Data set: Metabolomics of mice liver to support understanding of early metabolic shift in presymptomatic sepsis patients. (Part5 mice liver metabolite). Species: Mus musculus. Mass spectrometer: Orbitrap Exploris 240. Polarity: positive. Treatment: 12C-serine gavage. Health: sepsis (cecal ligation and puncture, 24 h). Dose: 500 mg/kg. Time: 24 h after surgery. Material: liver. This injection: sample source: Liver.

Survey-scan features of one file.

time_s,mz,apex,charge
35,114.066,7.8e4,-
37,118.086,8.4e5,-
38,89.964,6.3e5,1
39,172.992,1.8e5,-
39,480.836,1.0e5,-
40,118.966,1.6e5,-
41,118.086,7.9e5,-
41,89.964,7.0e5,-
41,135.969,4.1e5,1
41,90.971,1.1e5,-
49,484.828,1.1e5,-
49,176.972,1.9e5,-
51,89.964,7.0e5,-
52,177.956,9.0e4,-
55,305.148,4.2e5,-
55,265.145,3.7e5,-
55,293.119,3.3e5,1
55,303.148,3.3e5,-
55,73.969,3.2e5,-
55,204.220,2.5e5,-
55,112.112,1.8e5,-
55,307.144,1.8e5,-
55,267.143,1.6e5,-
55,297.115,1.2e5,-
55,85.089,8.2e4,-
55,88.076,2.7e5,-
56,118.086,7.6e5,-
57,72.081,7.4e5,-
57,248.090,2.6e5,-
57,208.087,2.5e5,-
57,75.092,1.9e5,-
57,147.163,1.3e5,-
57,246.090,1.1e5,-
57,210.085,1.0e5,-
57,250.086,1.0e5,-
59,80.049,2.3e5,-
59,162.956,1.0e5,-
60,148.976,9.8e5,-
60,214.918,8.1e5,-
60,116.986,7.5e5,-
60,248.901,7.0e5,-
60,101.008,6.2e5,1
60,234.961,6.2e5,-
60,250.939,4.3e5,-
60,105.003,4.2e5,1
60,230.890,2.6e5,-
60,362.886,2.4e5,-
60,346.909,2.3e5,-
60,474.831,1.8e5,-
60,458.856,1.8e5,-
60,344.876,1.6e5,-
60,266.911,1.4e5,-
60,198.940,1.4e5,-
60,166.986,1.2e5,-
60,378.858,1.2e5,-
60,151.009,1.2e5,-
60,218.186,1.2e5,-
60,490.805,1.1e5,-
60,137.030,9.2e4,-
60,247.916,8.4e4,-
60,143.002,7.4e4,-
61,86.993,6.6e5,1
61,132.998,3.8e5,1
61,218.984,2.2e5,-
61,114.988,2.1e5,-
61,68.982,1.8e5,-
61,125.953,1.3e5,-
61,147.014,1.1e5,-
61,249.949,1.1e5,-
61,86.009,1.1e5,-
61,328.898,7.6e4,-
61,236.959,7.4e4,-
63,86.096,1.0e5,-
64,115.087,4.3e5,-
64,70.065,2.2e5,-
64,130.086,9.7e5,1
64,191.077,8.8e5,-
64,298.187,8.0e5,-
64,158.964,7.4e5,-
64,193.035,5.4e5,-
64,84.081,1.6e5,-
64,236.907,1.3e5,-
64,138.053,9.3e4,-
65,124.923,1.0e6,-
65,164.930,8.6e5,-
65,171.053,5.9e5,-
65,142.948,5.3e5,-
65,276.871,4.8e5,-
65,84.911,3.1e5,-
65,156.042,3.1e5,-
65,120.966,3.1e5,-
65,283.019,1.3e5,-
65,86.909,1.1e5,-
65,224.027,9.8e4,-
65,169.930,7.5e4,-
66,185.069,7.6e5,-
66,298.993,1.2e5,-
66,205.047,8.2e4,-
66,261.037,8.0e4,-
67,98.984,1.8e5,-
67,142.026,1.6e5,-
67,243.026,1.2e5,-
67,189.073,1.2e5,-
67,129.102,7.7e4,-
67,218.150,8.8e5,1
67,88.039,8.1e5,-
67,161.128,5.2e5,-
67,191.139,3.5e5,-
67,213.098,3.2e5,-
67,133.061,3.1e5,-
67,173.021,2.6e5,-
67,83.060,1.9e5,-
67,252.144,7.4e4,-
68,108.011,8.7e5,-
68,189.160,8.5e5,-
68,163.978,6.6e5,-
68,196.968,5.1e5,-
68,157.074,3.5e5,-
68,116.034,2.9e5,-
68,95.060,2.9e5,-
68,127.021,2.2e5,-
68,74.024,2.0e5,-
68,197.952,1.6e5,-
68,204.087,1.4e5,-
68,262.140,1.0e5,-
68,162.076,9.2e4,-
68,127.019,7.5e4,-
69,86.096,1.0e6,-
69,206.055,8.6e5,-
69,367.139,7.0e5,-
69,125.000,4.5e5,-
69,325.001,1.1e5,-
69,146.982,8.9e4,-
69,193.082,8.5e4,-
69,290.100,5.3e5,-
69,175.144,3.6e5,-
69,216.063,2.5e5,-
69,283.998,1.9e5,-
69,248.160,1.5e5,-
69,172.992,1.2e5,-
70,189.980,4.6e5,-
70,327.040,2.7e5,-
70,291.167,1.1e5,-
71,102.055,2.6e5,-
71,170.058,2.6e5,-
71,326.108,2.3e5,-
71,148.977,7.8e4,-
71,194.058,7.4e5,-
71,101.071,4.0e5,-
71,185.032,2.9e5,-
71,560.079,2.6e5,-
71,169.058,2.4e5,-
71,247.001,1.6e5,-
71,179.055,1.5e5,-
71,290.087,1.5e5,-
71,115.039,1.3e5,-
71,308.098,1.1e5,-
71,148.074,9.7e4,-
72,74.060,8.9e5,-
72,120.096,6.1e5,-
72,227.114,4.1e5,1
72,122.106,3.2e5,-
72,120.094,3.0e5,-
72,219.990,7.9e4,-
72,308.900,7.5e4,-
73,120.108,5.8e5,-
73,120.106,4.7e5,-
73,132.065,3.3e5,-
73,103.095,1.9e5,-
73,178.107,1.8e5,-
73,210.134,1.6e5,-
73,257.124,1.2e5,-
73,247.058,1.1e5,-
73,177.087,1.0e5,-
73,119.118,9.9e4,-
73,124.087,8.6e5,-
73,153.092,7.1e5,-
73,154.134,4.8e5,-
73,145.050,4.0e5,-
73,164.109,3.5e5,-
73,85.028,3.4e5,-
73,280.092,3.3e5,-
73,247.985,3.2e5,-
73,284.106,3.2e5,-
73,296.066,2.8e5,-
73,140.143,2.6e5,-
73,276.155,2.5e5,-
73,349.033,1.8e5,-
73,76.076,1.7e5,-
73,135.081,1.6e5,-
73,106.086,1.2e5,-
73,97.028,9.4e4,-
73,206.102,8.7e4,-
73,163.112,8.6e4,-
73,132.102,8.2e4,-
74,383.116,9.3e5,1
74,280.995,4.3e5,-
74,234.108,3.2e5,-
74,232.140,3.1e5,-
74,382.043,1.4e5,-
